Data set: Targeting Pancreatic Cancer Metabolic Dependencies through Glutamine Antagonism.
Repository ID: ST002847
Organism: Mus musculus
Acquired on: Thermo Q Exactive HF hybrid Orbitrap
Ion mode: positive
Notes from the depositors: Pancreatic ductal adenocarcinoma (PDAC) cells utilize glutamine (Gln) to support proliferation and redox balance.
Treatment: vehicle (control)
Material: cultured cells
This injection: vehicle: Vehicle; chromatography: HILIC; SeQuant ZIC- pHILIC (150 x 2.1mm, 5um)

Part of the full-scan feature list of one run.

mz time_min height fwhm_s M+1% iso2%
235.7698 24.85 4.1e4 14 - -
93.7982 24.85 3.9e4 11 - -
604.3193 24.85 3.7e4 18 - -
539.8447 24.88 2.2e5 16 - -
248.9305 24.88 2.1e5 22 - -
78.0647 24.88 2.0e5 12 - -
583.8085 24.88 1.7e5 12 - -
711.7543 24.88 1.7e5 16 - -
234.8530 24.88 1.7e5 16 - -
870.7007 24.88 1.6e5 19 - -
398.8839 24.88 1.5e5 18 - -
274.8281 24.88 1.4e5 16 - -
610.8641 24.88 1.3e5 19 - -
727.8192 24.88 1.3e5 12 - -
360.8768 24.88 1.3e5 14 - -
213.0358 24.88 1.3e5 40 - -
780.8006 24.88 1.2e5 18 - -
169.9799 24.88 1.2e5 26 - -
128.6092 24.88 1.1e5 13 - -
990.7567 24.88 1.1e5 16 - -
121.9689 24.88 1.1e5 11 - -
771.7815 24.88 1.1e5 12 - -
866.7559 24.88 1.0e5 14 - -
122.0194 24.88 9.5e4 16 - -
78.0417 24.88 9.3e4 17 - -
78.0497 24.88 8.9e4 23 - -
102.9746 24.88 8.7e4 12 - -
749.8009 24.88 8.7e4 24 - -
121.9304 24.88 8.6e4 12 - -
413.8720 24.88 8.2e4 19 - -
78.0655 24.88 8.2e4 19 - -
897.7554 24.88 8.1e4 11 - -
625.8008 24.88 8.1e4 15 - -
848.7179 24.88 8.0e4 16 - -
84.9640 24.88 7.9e4 23 - -
833.7832 24.88 7.9e4 21 - -
950.7371 24.88 7.9e4 12 - -
121.9912 24.88 7.8e4 17 - -
895.7833 24.88 7.8e4 10 - -
78.0716 24.88 7.8e4 30 - -
78.0614 24.88 7.6e4 28 - -
890.6966 24.88 7.3e4 16 - -
740.7822 24.88 7.1e4 17 - -
784.7322 24.88 7.1e4 20 - -
674.8373 24.88 6.9e4 14 - -
78.0836 24.88 5.9e4 18 - -
235.0477 24.88 5.4e4 23 - -
216.8457 24.88 5.3e4 10 - -
234.7871 24.88 5.2e4 28 - -
751.7737 24.88 5.1e4 12 - -
870.2622 24.88 4.7e4 23 - -
78.0291 24.88 4.3e4 28 - -
84.9633 24.88 4.2e4 16 - -
78.0472 24.88 4.1e4 28 - -
78.0241 24.88 4.0e4 24 - -
380.7400 24.88 3.9e4 14 - -
624.3291 24.88 3.4e4 14 - -
686.3298 24.88 3.4e4 12 - -
487.9042 24.91 2.1e5 20 - -
393.8628 24.91 1.9e5 16 - -
954.6838 24.91 1.7e5 16 - -
128.6364 24.91 1.5e5 7 - -
572.8042 24.91 1.5e5 18 - -
129.2717 24.91 1.4e5 16 - -
128.9705 24.91 1.4e5 24 - -
707.8100 24.91 1.3e5 14 - -
497.8544 24.91 1.3e5 17 - -
643.8362 24.91 1.3e5 14 - -
687.7998 24.91 1.3e5 12 - -
864.7832 24.91 1.2e5 12 - -
121.9789 24.91 1.1e5 18 - -
129.4009 24.91 9.7e4 19 - -
128.5086 24.91 9.6e4 16 - -
121.9865 24.91 9.1e4 13 - -
78.0403 24.91 8.7e4 23 - -
837.7147 24.91 8.7e4 16 - -
78.0726 24.91 7.8e4 28 - -
78.0820 24.91 7.3e4 20 - -
802.7831 24.91 7.3e4 16 - -
168.9058 24.91 7.1e4 28 - -
340.7665 24.91 6.8e4 19 - -
666.3205 24.91 5.7e4 12 - -
78.0808 24.91 4.4e4 24 - -
93.7933 24.91 4.3e4 33 - -
274.7446 24.91 4.0e4 26 - -
78.0630 24.93 2.1e5 23 - -
78.0741 24.93 2.0e5 11 - -
466.8539 24.93 1.8e5 18 - -
665.8176 24.93 1.7e5 16 - -
603.8172 24.93 1.6e5 17 - -
519.8228 24.93 1.5e5 16 - -
718.7997 24.93 1.5e5 18 - -
488.8415 24.93 1.2e5 23 - -
234.8509 24.93 1.2e5 29 - -
844.7736 24.93 1.1e5 19 - -
667.7915 24.93 1.1e5 14 - -
769.8092 24.93 1.1e5 16 - -
645.8084 24.93 1.1e5 10 - -
274.8254 24.93 1.0e5 27 - -
78.0671 24.93 9.8e4 12 - -
